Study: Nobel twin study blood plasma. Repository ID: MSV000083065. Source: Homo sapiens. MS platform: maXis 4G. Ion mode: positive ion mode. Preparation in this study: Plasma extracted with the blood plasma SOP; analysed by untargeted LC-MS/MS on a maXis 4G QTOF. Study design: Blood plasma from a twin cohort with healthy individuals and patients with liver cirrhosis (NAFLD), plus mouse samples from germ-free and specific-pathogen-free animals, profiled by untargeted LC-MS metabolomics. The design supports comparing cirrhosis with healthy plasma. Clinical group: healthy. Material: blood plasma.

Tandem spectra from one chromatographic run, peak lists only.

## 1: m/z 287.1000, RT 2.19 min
96.076/9,
99.058/13,
117.901/9,
121.085/12,
123.057/14,
142.087/7,
143.038/9,
147.117/12,
151.056/9,
155.141/11,
156.081/8,
158.965/10,
163.906/9,
171.114/17,
185.042/10,
189.015/7,
201.035/11,
211.092/8,
221.110/11,
224.096/7,
225.037/7,
227.068/9,
227.919/12,
229.097/9,
229.229/9,
231.015/9,
239.040/13,
239.150/8,
243.069/10,
249.082/8,
251.080/10,
254.055/16,
258.987/12,
270.079/21,
281.892/11,
287.102/100

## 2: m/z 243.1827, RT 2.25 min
81.031/8,
84.044/9,
85.027/9,
88.932/10,
90.062/9,
102.089/23,
113.967/8,
115.982/13,
123.079/10,
124.049/10,
125.125/9,
132.102/11,
134.930/12,
141.957/21,
145.047/9,
145.104/9,
157.015/21,
159.972/19,
165.071/12,
173.125/20,
174.988/11,
177.976/8,
181.068/16,
185.086/9,
185.983/9,
193.137/59,
194.132/12,
196.066/13,
202.106/27,
202.991/9,
203.972/9,
215.159/27,
217.008/7,
218.957/7,
237.982/8,
243.182/100

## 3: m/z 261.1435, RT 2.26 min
84.043/63,
86.095/53,
102.054/10,
117.054/4,
123.080/4,
130.052/35,
132.103/100,
133.106/15,
135.127/4,
140.106/5,
141.838/3,
142.048/9,
150.068/5,
163.076/6,
168.037/5,
170.062/5,
174.017/4,
177.101/5,
177.969/5,
178.996/5,
179.067/5,
183.139/6,
185.981/4,
198.113/17,
203.050/4,
205.030/6,
214.121/5,
218.076/4,
221.015/6,
221.150/4,
227.009/5,
230.084/9,
232.148/7,
238.061/5,
244.120/53,
250.085/6

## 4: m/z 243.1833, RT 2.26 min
84.086/13,
84.956/9,
85.029/39,
85.062/11,
92.058/9,
97.969/10,
102.094/19,
118.064/9,
123.117/49,
126.021/11,
128.118/12,
135.079/8,
136.954/13,
141.932/10,
141.958/17,
143.924/8,
146.055/7,
153.020/12,
159.970/23,
163.082/10,
167.039/9,
169.022/13,
180.112/11,
180.138/11,
182.069/9,
182.086/11,
183.115/9,
185.078/8,
188.028/9,
193.139/27,
200.091/9,
202.105/10,
219.023/8,
226.107/9,
239.052/12,
243.184/100

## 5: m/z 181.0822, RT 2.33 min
84.939/3,
88.935/5,
90.941/4,
95.972/4,
97.969/6,
105.033/100,
106.036/9,
107.041/2,
108.960/6,
111.959/4,
113.962/3,
120.083/11,
123.041/15,
131.976/3,
132.022/5,
138.045/6,
138.950/3,
139.970/4,
141.057/4,
141.958/19,
143.139/3,
152.036/5,
156.137/3,
159.025/6,
159.968/14,
160.028/4,
160.087/6,
165.102/4,
168.086/4,
169.029/6,
170.047/5,
170.978/5,
173.974/4,
175.151/5,
181.082/37

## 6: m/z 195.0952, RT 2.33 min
84.956/9,
85.099/12,
100.076/16,
107.048/16,
124.122/19,
133.068/16,
134.927/15,
135.045/100,
135.102/5,
136.047/12,
138.066/40,
139.041/14,
150.004/20,
152.993/21,
158.977/15,
172.988/11,
176.933/16,
179.119/20

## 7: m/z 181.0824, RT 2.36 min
77.041/14,
95.973/4,
96.971/9,
97.968/6,
103.854/6,
105.033/100,
106.034/7,
113.965/6,
115.977/6,
120.082/5,
122.082/8,
128.015/6,
131.978/5,
135.000/4,
137.099/6,
141.958/29,
143.003/7,
155.012/4,
157.980/8,
159.968/30,
170.048/12,
176.028/7,
176.964/8,
177.017/5

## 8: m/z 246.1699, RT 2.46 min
85.027/50,
86.095/6,
100.106/5,
109.067/6,
112.968/5,
118.068/6,
123.078/4,
127.055/4,
135.940/4,
143.070/6,
144.083/16,
144.102/10,
146.060/16,
147.982/6,
159.987/4,
163.007/14,
164.988/4,
165.973/4,
167.973/4,
175.063/4,
177.092/5,
187.091/15,
188.070/47,
189.092/5,
202.979/8,
203.976/10,
204.900/2,
207.028/2,
208.989/5,
213.116/7,
217.132/9,
219.052/4,
221.044/5,
226.962/4,
237.026/7,
246.171/100

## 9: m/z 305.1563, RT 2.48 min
86.044/6,
91.051/5,
110.095/6,
130.980/5,
133.107/9,
147.980/4,
163.007/15,
166.998/4,
174.055/4,
177.061/6,
178.970/7,
181.017/7,
181.121/4,
183.025/2,
204.044/6,
212.071/5,
214.090/8,
215.018/4,
215.083/6,
216.119/7,
226.976/5,
232.060/4,
234.024/5,
241.158/6,
256.017/4,
259.174/4,
265.017/4,
267.830/6,
277.075/3,
281.005/6,
281.160/8,
287.016/4,
292.175/3,
299.018/2,
300.003/5,
305.159/100

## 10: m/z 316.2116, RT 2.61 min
81.069/3,
84.082/3,
84.953/4,
102.092/61,
103.094/8,
115.040/13,
116.042/3,
123.114/11,
124.113/2,
128.103/1,
139.076/3,
155.102/2,
161.996/4,
165.005/3,
165.996/5,
167.070/2,
171.098/4,
172.098/2,
173.009/4,
198.022/2,
206.011/3,
213.049/2,
220.963/3,
225.093/2,
229.100/3,
245.131/3,
256.032/2,
262.979/2,
264.989/2,
271.984/3,
281.007/2,
282.929/3,
287.326/3,
299.108/2,
316.213/100

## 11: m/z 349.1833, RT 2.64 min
84.062/10,
93.031/14,
98.986/15,
132.998/9,
147.981/10,
163.006/23,
170.014/10,
172.061/13,
178.136/13,
180.993/12,
181.016/47,
195.000/9,
202.023/10,
203.021/10,
212.016/11,
218.035/13,
218.200/15,
222.068/13,
230.028/6,
241.098/8,
244.984/20,
248.997/9,
262.993/10,
263.134/10,
264.982/10,
280.998/41,
283.014/14,
286.017/12,
299.014/34,
304.017/66,
305.012/9,
305.043/6,
306.020/12,
325.026/8,
330.111/10,
349.179/100

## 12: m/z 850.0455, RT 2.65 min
128.033/8,
175.986/9,
232.985/76,
234.992/9,
247.931/8,
262.990/11,
274.091/11,
291.934/9,
299.923/15,
319.932/9,
329.992/10,
348.972/9,
421.302/11,
426.956/10,
432.999/9,
437.980/11,
438.021/14,
439.030/8,
443.984/19,
445.068/10,
451.960/20,
469.969/10,
472.992/12,
488.099/11,
524.980/9,
559.313/9,
622.668/12,
646.977/9,
658.984/8,
664.973/11,
665.958/11,
666.931/12,
675.974/18,
757.085/9,
807.738/9,
807.997/100

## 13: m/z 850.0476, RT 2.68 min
118.088/6,
155.065/6,
157.095/6,
175.993/11,
183.786/9,
197.080/5,
217.958/6,
229.916/5,
232.984/22,
234.976/6,
253.006/5,
267.935/5,
279.098/5,
290.126/5,
299.922/7,
328.114/5,
403.074/6,
442.982/14,
506.966/5,
536.883/6,
543.930/6,
563.052/7,
592.965/6,
634.496/9,
635.925/7,
681.457/5,
709.486/7,
714.132/6,
734.032/6,
749.877/9,
789.698/8,
808.004/100,
808.993/8,
810.396/5,
838.921/6,
850.059/10

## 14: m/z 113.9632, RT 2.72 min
90.948/31,
97.065/18,
97.993/10,
99.005/16,
101.014/17,
108.010/15,
108.954/9,
109.072/7,
112.110/11,
113.963/100

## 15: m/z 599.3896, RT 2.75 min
83.023/18,
84.079/13,
123.118/16,
169.090/14,
184.167/54,
185.171/13,
216.124/46,
217.120/14,
218.124/15,
227.139/13,
232.992/13,
235.087/26,
255.062/15,
298.203/21,
302.059/14,
302.197/13,
324.125/13,
325.044/16,
331.999/18,
340.799/15,
345.145/13,
354.893/18,
356.141/12,
359.054/12,
369.053/12,
414.998/14,
440.037/23,
459.278/14,
473.240/18,
483.921/16,
500.931/14,
504.944/13,
526.248/13,
575.175/13,
593.735/13,
599.386/100

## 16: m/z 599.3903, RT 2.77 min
123.115/12,
133.096/26,
159.067/13,
163.085/10,
165.059/13,
185.171/14,
187.090/13,
216.121/16,
227.966/12,
237.114/11,
240.137/9,
245.151/10,
284.770/14,
293.181/10,
299.208/11,
305.025/13,
316.199/10,
318.054/12,
319.220/11,
321.968/12,
325.099/10,
339.008/10,
364.199/17,
385.272/53,
394.448/10,
409.178/10,
428.786/12,
467.939/10,
502.924/13,
505.834/13,
534.265/14,
535.379/16,
536.019/14,
539.488/15,
576.661/11,
599.392/100

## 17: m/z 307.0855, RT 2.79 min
112.982/2,
115.079/3,
123.079/3,
124.085/13,
125.089/2,
126.985/2,
136.037/4,
140.112/3,
148.054/2,
153.075/2,
184.009/2,
185.011/2,
186.005/4,
186.101/2,
191.176/2,
193.197/3,
199.030/2,
200.153/3,
204.044/14,
205.042/2,
206.071/2,
209.036/2,
212.113/3,
213.119/2,
223.149/2,
241.106/7,
243.035/2,
246.012/2,
247.128/2,
249.077/2,
259.058/3,
261.067/2,
262.996/3,
285.122/3,
305.248/2,
307.088/100

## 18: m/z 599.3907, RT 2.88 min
81.068/14,
102.092/58,
138.057/10,
150.972/11,
184.174/10,
196.960/10,
202.109/19,
202.954/10,
211.142/11,
216.124/49,
220.893/10,
226.080/11,
266.831/10,
299.203/11,
302.987/10,
318.182/11,
320.024/15,
324.213/10,
325.220/12,
329.063/10,
337.096/11,
343.176/10,
345.207/10,
363.092/11,
385.271/21,
409.109/13,
410.472/11,
421.488/11,
422.493/11,
434.248/17,
465.080/17,
506.010/10,
522.959/11,
545.469/14,
596.696/18,
599.394/100

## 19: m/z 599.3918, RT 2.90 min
140.073/15,
155.004/14,
166.090/16,
166.153/13,
200.143/23,
203.005/17,
212.887/19,
216.125/35,
230.079/16,
239.077/18,
268.964/12,
298.145/18,
310.065/16,
310.132/13,
314.123/18,
337.163/17,
351.104/12,
410.216/12,
415.079/14,
417.939/14,
421.274/17,
427.996/12,
434.971/12,
438.483/15,
448.955/16,
454.959/14,
476.962/14,
482.860/13,
505.986/23,
513.785/26,
539.737/14,
547.006/15,
549.230/16,
560.054/12,
563.551/15,
599.387/100

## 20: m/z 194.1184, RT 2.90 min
103.080/7,
120.076/9,
121.027/10,
128.003/8,
131.008/16,
135.045/8,
137.020/7,
138.063/9,
140.910/10,
150.065/11,
159.018/10,
164.988/10,
168.116/9,
170.942/10,
175.075/9,
182.123/12,
194.116/100

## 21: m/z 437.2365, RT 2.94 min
86.097/7,
97.066/6,
110.064/5,
111.068/6,
126.981/5,
136.088/5,
137.091/6,
173.076/5,
197.121/4,
207.088/5,
219.112/5,
220.115/10,
229.134/5,
234.841/7,
234.940/5,
251.117/7,
264.076/6,
264.141/7,
265.129/6,
275.974/5,
283.104/6,
294.187/5,
297.696/6,
297.967/6,
330.979/5,
357.709/6,
362.147/5,
364.109/7,
383.008/5,
384.176/7,
394.205/6,
394.241/12,
395.458/9,
396.999/6,
415.199/5,
437.235/100

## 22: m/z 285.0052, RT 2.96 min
98.947/10,
117.057/63,
121.064/10,
136.080/12,
137.086/11,
140.052/15,
141.053/11,
143.072/15,
145.052/18,
146.062/11,
149.133/9,
157.079/8,
159.079/14,
166.958/15,
169.047/10,
171.127/13,
172.095/9,
179.061/12,
196.966/12,
197.968/13,
203.020/11,
223.969/28,
224.123/10,
224.974/12,
225.966/84,
226.954/9,
240.886/11,
242.082/11,
243.149/15,
245.115/13,
245.149/10,
246.087/9,
258.136/8,
265.977/27,
266.975/12,
267.981/100

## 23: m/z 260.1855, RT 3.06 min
85.026/34,
123.115/4,
128.109/2,
141.955/6,
144.103/4,
145.052/5,
150.986/1,
154.995/2,
160.043/2,
162.910/1,
165.087/2,
169.085/7,
174.985/4,
179.028/2,
189.046/3,
198.024/3,
198.966/3,
199.100/3,
201.085/3,
201.113/15,
202.019/3,
207.137/2,
209.034/3,
212.911/3,
212.985/4,
214.113/3,
217.005/5,
223.091/2,
225.098/4,
234.213/3,
237.101/3,
237.930/3,
241.115/4,
260.187/100

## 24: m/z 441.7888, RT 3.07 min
84.043/13,
84.078/8,
110.072/23,
118.084/9,
151.986/10,
168.975/11,
176.081/10,
186.170/11,
193.030/11,
195.090/9,
195.133/13,
201.121/11,
214.979/14,
216.122/33,
219.003/10,
227.122/9,
231.125/11,
245.155/11,
262.072/12,
262.108/10,
262.157/9,
271.135/19,
290.000/12,
290.173/10,
299.138/81,
303.078/9,
334.727/20,
349.138/9,
349.222/12,
352.192/13,
356.098/10,
358.059/11,
361.150/10,
399.697/12,
439.732/12,
441.788/100

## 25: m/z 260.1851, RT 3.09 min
85.029/39,
121.033/3,
125.057/3,
129.078/5,
136.004/3,
136.919/3,
142.979/3,
144.103/3,
145.103/4,
149.014/5,
153.953/7,
161.958/3,
162.113/4,
166.971/4,
169.088/5,
177.005/5,
180.914/3,
182.094/4,
185.982/4,
191.996/4,
200.019/6,
200.988/3,
201.017/4,
201.079/3,
201.119/13,
202.117/9,
209.054/3,
213.998/5,
216.965/3,
217.024/4,
217.989/6,
218.071/4,
225.146/4,
243.124/5,
255.044/4,
260.187/100

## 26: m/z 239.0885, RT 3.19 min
93.067/14,
109.099/14,
111.118/14,
118.999/6,
124.124/11,
134.064/14,
149.025/9,
158.041/14,
168.870/7,
179.044/10,
185.051/12,
185.084/13,
192.100/6,
218.868/12,
219.053/7,
239.090/100

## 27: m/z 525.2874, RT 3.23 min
116.072/9,
118.017/3,
118.982/4,
120.996/4,
123.114/4,
129.101/5,
136.075/3,
149.010/5,
156.077/4,
157.103/6,
193.083/4,
218.878/4,
232.090/4,
238.046/3,
239.044/6,
266.043/5,
281.081/8,
322.926/5,
324.981/3,
331.122/5,
339.182/4,
343.191/5,
346.148/4,
359.794/5,
391.023/5,
397.250/6,
403.071/5,
417.260/4,
426.238/3,
471.099/4,
484.163/5,
490.232/5,
505.314/4,
508.506/5,
508.808/5,
525.288/100

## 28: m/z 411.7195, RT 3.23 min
86.101/19,
110.069/40,
112.993/14,
127.052/20,
130.083/21,
139.063/16,
149.010/14,
161.059/11,
170.057/12,
183.120/15,
185.045/12,
196.135/15,
237.092/15,
244.166/16,
251.089/14,
253.082/12,
257.142/28,
268.959/12,
270.189/17,
278.935/13,
284.788/16,
285.134/22,
287.687/19,
301.086/12,
304.997/11,
310.940/11,
320.194/16,
325.202/18,
329.107/12,
332.055/19,
353.211/14,
359.188/13,
366.976/13,
367.095/12,
371.198/19,
411.720/100

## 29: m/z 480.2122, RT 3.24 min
86.097/24,
110.070/7,
143.048/7,
152.065/7,
153.056/7,
193.132/9,
194.081/18,
203.079/9,
210.095/7,
217.075/7,
263.060/10,
283.976/7,
286.132/8,
288.037/7,
298.115/14,
301.131/7,
304.155/10,
307.116/9,
312.921/10,
313.130/8,
318.119/9,
339.875/7,
351.161/7,
357.150/13,
369.163/8,
376.183/11,
377.929/7,
394.015/7,
435.189/14,
438.004/7,
450.738/9,
456.115/7,
463.183/15,
477.750/10,
477.995/10,
480.214/100

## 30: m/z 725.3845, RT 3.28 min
86.095/5,
130.063/9,
159.090/25,
166.059/9,
183.100/5,
199.074/5,
201.122/6,
216.121/6,
224.097/9,
233.147/5,
238.132/8,
239.107/6,
262.152/6,
277.141/5,
304.172/5,
310.187/7,
312.187/6,
325.164/5,
349.191/5,
374.194/7,
393.704/5,
395.220/11,
402.227/13,
488.738/7,
509.583/5,
522.538/5,
543.473/6,
559.787/5,
604.296/6,
617.374/5,
627.334/6,
634.030/5,
645.336/6,
645.377/10,
662.386/5,
725.384/100

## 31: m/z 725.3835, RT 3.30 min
110.068/6,
139.092/6,
159.092/12,
166.097/5,
167.094/12,
173.126/8,
191.120/5,
239.109/18,
242.124/6,
256.140/4,
267.139/5,
288.133/8,
292.103/8,
323.204/5,
330.153/4,
331.213/6,
335.179/7,
353.194/5,
395.204/8,
420.725/5,
447.234/5,
470.803/5,
508.295/7,
594.298/6,
601.369/6,
603.290/5,
615.560/4,
617.374/10,
618.307/5,
632.311/7,
645.359/13,
659.834/7,
679.831/6,
711.397/5,
722.362/5,
725.380/100

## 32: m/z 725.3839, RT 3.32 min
84.042/16,
110.069/13,
111.077/12,
147.108/17,
157.106/12,
159.095/16,
167.095/16,
177.051/12,
182.102/11,
228.101/13,
249.020/14,
264.106/12,
297.172/15,
313.052/19,
348.222/12,
369.162/11,
390.225/23,
394.735/15,
399.042/11,
402.227/13,
416.724/12,
421.224/12,
425.148/14,
429.256/14,
471.127/13,
478.182/13,
481.251/12,
597.317/12,
602.238/17,
617.853/12,
619.820/12,
628.061/11,
678.838/16,
687.048/14,
690.236/15,
725.389/100

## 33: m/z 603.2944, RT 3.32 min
86.095/11,
120.077/11,
130.069/12,
147.072/11,
161.075/11,
168.061/13,
170.054/11,
183.145/14,
188.039/11,
188.065/18,
193.089/26,
205.105/15,
211.066/10,
214.105/12,
233.049/10,
239.093/56,
273.037/11,
275.140/16,
285.149/15,
285.175/12,
296.194/13,
305.020/10,
345.004/10,
352.165/100,
389.945/10,
393.096/13,
411.003/10,
420.985/10,
421.182/17,
456.314/17,
471.076/10,
493.871/14,
515.850/12,
520.285/10,
557.061/15,
597.916/14

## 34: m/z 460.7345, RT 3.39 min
86.098/10,
120.079/6,
131.033/6,
151.073/9,
157.104/13,
172.070/6,
209.091/8,
209.136/8,
212.138/8,
229.106/7,
263.138/100,
264.141/22,
267.130/7,
277.051/12,
282.132/7,
287.119/6,
293.984/7,
295.040/10,
298.115/10,
313.977/6,
318.152/8,
319.181/7,
321.098/7,
328.071/9,
333.152/6,
345.219/8,
350.164/9,
356.095/7,
356.998/6,
369.183/19,
374.780/7,
374.906/6,
396.240/6,
424.228/11,
425.186/10,
460.739/14

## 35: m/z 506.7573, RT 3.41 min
84.085/30,
86.095/27,
104.052/35,
120.078/14,
129.103/100,
130.052/18,
130.103/15,
171.078/16,
190.038/17,
215.136/24,
231.052/18,
244.134/23,
249.040/21,
249.065/17,
250.055/15,
299.987/18,
316.151/18,
335.073/15,
362.112/16,
371.203/15,
413.230/29,
436.904/14,
462.990/16,
476.333/15,
490.257/15,
497.748/16,
502.252/18,
504.100/15,
504.858/23,
506.758/83

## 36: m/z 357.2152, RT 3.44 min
96.085/13,
99.044/8,
115.036/18,
123.119/28,
129.050/9,
132.042/12,
142.033/10,
143.074/9,
143.096/9,
145.046/20,
156.105/8,
159.043/12,
159.063/13,
165.068/9,
176.089/11,
187.107/11,
193.085/10,
202.111/17,
213.038/9,
216.126/23,
217.124/11,
221.041/12,
245.979/10,
249.957/9,
250.154/100,
271.116/10,
277.019/10,
285.959/14,
321.021/14,
324.212/10,
325.150/9,
336.994/15,
338.127/10,
340.130/11,
342.147/13,
344.980/9

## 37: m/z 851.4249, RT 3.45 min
123.055/18,
159.088/16,
182.083/23,
198.044/19,
216.922/17,
219.937/20,
225.928/20,
239.097/17,
241.054/20,
273.928/20,
279.033/17,
291.146/16,
326.153/17,
342.084/17,
355.946/21,
383.034/25,
419.058/20,
459.969/29,
481.065/17,
538.779/30,
588.526/16,
590.227/17,
595.893/19,
627.140/17,
643.380/24,
725.878/17,
766.894/18,
774.931/23,
785.922/17,
808.004/62,
809.004/19,
810.055/18,
824.443/16,
843.406/17,
845.045/17,
851.426/100

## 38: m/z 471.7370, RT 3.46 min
86.096/100,
87.095/5,
110.072/15,
111.074/6,
122.067/5,
132.102/64,
152.076/4,
159.003/5,
159.088/14,
166.067/4,
170.056/6,
195.090/5,
201.126/7,
225.096/4,
245.184/22,
247.111/6,
247.979/4,
251.133/6,
257.115/6,
271.100/5,
278.140/5,
279.126/6,
296.146/14,
297.154/5,
306.118/13,
324.144/21,
325.154/5,
341.147/5,
349.169/5,
385.166/5,
397.178/12,
397.693/5,
403.152/6,
435.178/13,
445.347/5,
453.191/7

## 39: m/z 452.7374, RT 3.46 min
97.078/15,
127.088/15,
132.082/18,
138.970/15,
153.159/16,
165.099/13,
166.083/19,
185.045/14,
192.114/18,
195.083/13,
216.081/13,
217.142/14,
219.067/12,
220.108/26,
226.081/12,
233.030/12,
254.157/19,
262.806/14,
263.136/100,
264.077/13,
264.135/25,
273.156/12,
286.851/14,
299.079/18,
321.675/22,
336.050/13,
350.176/26,
361.195/18,
363.191/18,
370.191/21,
390.109/15,
408.236/35,
417.436/15,
434.147/12,
443.736/20,
452.735/20

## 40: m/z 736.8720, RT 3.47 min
120.079/31,
136.074/100,
145.059/31,
165.061/51,
173.129/31,
182.082/54,
202.085/21,
205.119/19,
212.074/19,
239.107/36,
240.106/19,
240.142/38,
264.115/20,
312.962/18,
335.135/29,
337.153/19,
353.150/31,
367.196/19,
399.927/25,
440.474/21,
473.243/24,
477.740/20,
501.178/23,
573.612/22,
598.370/22,
628.981/22,
686.844/22,
690.512/25,
694.347/23,
694.414/19,
698.021/21,
724.305/18,
734.046/26,
734.394/28,
735.161/29
